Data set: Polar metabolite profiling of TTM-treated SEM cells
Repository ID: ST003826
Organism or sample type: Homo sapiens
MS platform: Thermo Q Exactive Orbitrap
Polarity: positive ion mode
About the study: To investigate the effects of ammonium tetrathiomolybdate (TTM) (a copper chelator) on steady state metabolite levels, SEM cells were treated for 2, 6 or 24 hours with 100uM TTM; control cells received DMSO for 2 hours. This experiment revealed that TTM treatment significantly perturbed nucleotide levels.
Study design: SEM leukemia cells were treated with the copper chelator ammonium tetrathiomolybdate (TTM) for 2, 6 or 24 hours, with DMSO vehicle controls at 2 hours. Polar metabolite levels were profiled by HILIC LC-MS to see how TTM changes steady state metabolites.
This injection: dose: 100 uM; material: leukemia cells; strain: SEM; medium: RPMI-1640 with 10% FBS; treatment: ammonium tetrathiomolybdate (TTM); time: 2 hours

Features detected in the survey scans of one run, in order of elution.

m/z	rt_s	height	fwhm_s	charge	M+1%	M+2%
130.046	573	4.2e5	10	-	-	-
516.155	573	3.9e5	16	-	-	-
263.055	573	3.9e5	41	-	-	-
146.166	573	2.8e5	24	-	-	-
530.173	573	2.5e5	10	-	-	-
322.018	573	1.9e5	29	-	-	-
347.109	573	1.7e5	56	-	-	-
353.109	573	1.6e5	9	-	-	-
480.137	573	1.5e5	8	-	-	-
129.066	573	1.2e5	9	-	-	-
213.095	573	1.1e5	10	-	-	-
156.042	574	4.4e5	24	-	-	-
110.072	574	4.3e5	36	-	-	-
376.125	574	3.7e5	28	-	-	-
284.033	574	3.3e5	16	-	-	-
298.098	574	3.0e5	20	-	-	-
389.122	574	2.9e5	14	-	-	-
198.053	574	2.2e5	9	-	-	-
363.188	574	2.2e5	9	-	-	-
349.125	574	2.2e5	22	-	-	-
247.141	574	1.9e5	9	-	-	-
236.114	574	1.8e5	36	-	-	-
353.125	574	1.7e5	10	-	-	-
536.167	574	1.6e5	10	-	-	-
179.075	574	1.3e5	5	-	-	-
272.172	574	1.3e5	11	-	-	-
286.069	575	2.2e5	12	-	-	-
250.052	575	1.5e5	16	-	-	-
198.149	575	1.1e5	5	-	-	-
164.056	577	5.1e5	24	-	-	-
164.092	577	1.9e5	58	-	-	-
294.055	577	1.5e5	22	-	-	-
275.040	577	1.3e5	10	-	-	-
395.162	578	7.6e5	17	-	-	-
427.107	578	6.5e5	13	-	-	-
339.109	578	5.5e5	15	-	-	-
264.048	578	3.8e5	24	-	-	-
164.085	578	3.7e5	26	-	-	-
263.050	578	3.4e5	16	-	-	-
86.097	578	2.8e5	36	-	-	-
401.152	578	2.0e5	15	-	-	-
160.181	578	1.9e5	51	-	-	-
120.102	578	1.8e5	45	-	-	-
214.100	578	1.4e5	17	-	-	-
246.157	578	1.2e5	9	-	-	-
95.061	579	2.8e5	23	-	-	-
462.363	579	2.3e5	123	-	-	-
264.055	579	2.0e5	20	-	-	-
158.045	579	1.4e5	14	-	-	-
348.130	579	1.4e5	17	-	-	-
457.305	580	3.1e5	128	-	-	-
154.050	580	2.6e5	62	-	-	-
303.119	580	2.4e5	25	-	-	-
277.056	580	1.7e5	6	-	-	-
482.407	580	1.6e5	20	-	-	-
261.072	580	1.6e5	16	-	-	-
183.077	580	1.6e5	10	-	-	-
414.125	580	1.5e5	14	-	-	-
466.157	580	1.5e5	9	-	-	-
234.109	580	1.4e5	10	-	-	-
315.072	580	1.0e5	14	-	-	-
199.181	580	9.9e4	8	-	-	-
610.985	581	5.8e5	14	-	-	-
748.103	581	1.4e5	8	-	-	-
215.103	581	1.3e5	9	-	-	-
710.120	582	6.5e5	17	1	31	-
691.140	582	4.9e5	15	1	27	-
277.140	582	3.2e5	47	-	-	-
192.051	582	3.0e5	14	-	-	-
563.124	582	2.9e5	13	-	-	-
355.012	582	2.7e5	12	-	-	-
92.047	582	1.6e5	8	-	-	-
244.166	582	1.3e5	10	-	-	-
210.102	582	1.3e5	12	-	-	-
139.056	583	7.2e5	14	-	-	-
543.027	583	2.9e5	17	-	-	-
530.057	583	2.3e5	18	-	-	-
193.134	583	2.1e5	14	-	-	-
239.067	583	2.0e5	26	-	-	-
184.054	583	1.8e5	12	-	-	-
184.051	583	1.7e5	31	-	-	-
128.144	583	1.6e5	70	-	-	-
198.040	583	1.5e5	9	-	-	-
88.040	585	7.3e5	16	-	-	-
376.028	585	2.6e5	13	-	-	-
203.056	585	1.5e5	8	-	-	-
241.083	585	1.5e5	20	-	-	-
250.052	585	1.4e5	15	-	-	-
299.088	585	1.3e5	12	-	-	-
310.114	586	6.4e5	39	-	-	-
184.087	586	4.4e5	38	-	-	-
274.069	586	4.1e5	13	-	-	-
184.091	586	3.2e5	23	-	-	-
273.072	586	2.8e5	18	-	-	-
377.120	586	2.1e5	9	-	-	-
611.989	586	2.0e5	10	-	-	-
484.168	586	1.8e5	12	-	-	-
166.027	586	1.6e5	31	-	-	-
424.110	586	1.6e5	14	-	-	-
440.141	586	1.5e5	9	-	-	-
357.083	586	1.2e5	12	-	-	-
309.080	586	1.1e5	9	-	-	-
202.072	587	6.0e5	33	-	-	-
370.135	587	4.1e5	22	-	-	-
315.081	587	3.5e5	14	-	-	-
301.104	587	2.6e5	18	-	-	-
336.141	587	1.9e5	15	-	-	-
359.110	587	1.9e5	91	-	-	-
146.082	587	1.7e5	8	-	-	-
412.110	587	1.0e5	15	-	-	-
222.030	588	7.4e5	32	-	-	-
404.120	588	3.2e5	14	-	-	-
182.045	588	2.5e5	58	-	-	-
207.059	588	2.5e5	33	-	-	-
138.065	588	2.3e5	14	-	-	-
237.170	588	2.2e5	141	-	-	-
366.084	588	1.6e5	18	-	-	-
193.009	588	1.5e5	15	-	-	-
224.056	588	1.5e5	14	-	-	-
297.193	588	1.3e5	15	-	-	-
98.984	589	6.7e5	21	-	-	-
173.021	589	6.2e5	10	-	-	-
174.077	589	5.5e5	43	-	-	-
234.078	589	3.8e5	23	-	-	-
441.272	589	2.7e5	163	-	-	-
74.024	589	2.3e5	37	-	-	-
178.123	589	2.2e5	189	-	-	-
140.011	589	2.1e5	26	-	-	-
210.061	589	1.7e5	14	-	-	-
372.114	589	1.2e5	37	-	-	-
181.198	589	1.0e5	7	-	-	-
611.104	590	3.4e5	17	-	-	-
448.049	590	2.9e5	10	-	-	-
184.093	590	2.3e5	14	-	-	-
257.078	590	2.2e5	31	-	-	-
89.108	590	2.0e5	62	-	-	-
243.130	590	2.0e5	35	-	-	-
378.070	590	1.9e5	9	-	-	-
399.087	590	1.7e5	10	-	-	-
468.136	590	1.7e5	7	-	-	-
299.117	590	1.3e5	14	-	-	-
214.035	592	4.6e5	13	-	-	-
279.119	592	3.9e5	17	-	-	-
284.077	592	2.8e5	22	-	-	-
254.067	592	2.7e5	16	-	-	-
284.198	592	1.6e5	13	-	-	-
114.111	592	1.4e5	29	-	-	-
73.076	592	1.2e5	30	-	-	-
176.140	592	8.9e4	7	-	-	-
166.063	593	6.3e5	12	-	-	-
286.104	593	4.4e5	15	-	-	-
321.055	593	3.2e5	15	-	-	-
399.252	593	2.4e5	82	-	-	-
261.109	593	2.1e5	32	-	-	-
301.054	593	1.4e5	16	-	-	-
359.062	594	6.4e5	20	-	-	-
128.035	594	4.1e5	55	-	-	-
184.099	594	1.8e5	13	-	-	-
448.365	594	1.3e5	43	-	-	-
450.020	596	2.9e5	21	-	-	-
269.077	596	2.9e5	44	-	-	-
433.147	596	1.1e5	20	-	-	-
272.088	596	1.0e5	6	-	-	-
488.138	597	5.1e5	10	-	-	-
396.065	597	2.5e5	35	-	-	-
379.108	597	2.2e5	25	-	-	-
415.011	597	2.1e5	164	-	-	-
223.101	597	2.0e5	62	-	-	-
295.212	597	1.6e5	28	-	-	-
228.087	597	1.1e5	8	-	-	-
394.135	598	5.8e5	31	-	-	-
393.104	598	4.0e5	31	-	-	-
422.037	598	2.7e5	13	-	-	-
435.101	598	2.4e5	27	-	-	-
153.103	598	1.8e5	13	-	-	-
321.130	598	1.6e5	38	-	-	-
112.051	598	1.5e5	10	-	-	-
360.065	598	1.2e5	9	-	-	-
374.109	600	6.7e5	30	-	-	-
791.158	600	3.1e5	16	-	-	-
219.182	600	2.5e5	27	-	-	-
192.068	600	2.4e5	22	-	-	-
72.045	600	2.1e5	32	-	-	-
277.151	600	1.7e5	12	-	-	-
269.049	600	1.4e5	17	-	-	-
399.055	600	1.4e5	10	-	-	-
280.151	600	1.4e5	5	-	-	-
245.114	601	5.3e5	14	-	-	-
630.072	601	5.2e5	16	-	-	-
405.010	601	3.3e5	15	-	-	-
227.067	601	1.8e5	29	-	-	-
813.139	601	1.5e5	16	-	-	-
356.131	601	1.5e5	24	-	-	-
141.066	601	1.2e5	15	-	-	-
212.044	602	2.3e5	12	-	-	-
542.137	602	2.0e5	14	-	-	-
139.051	602	1.6e5	61	-	-	-
117.139	602	1.5e5	23	-	-	-
436.344	602	1.2e5	14	-	-	-
138.055	603	7.5e5	21	-	-	-
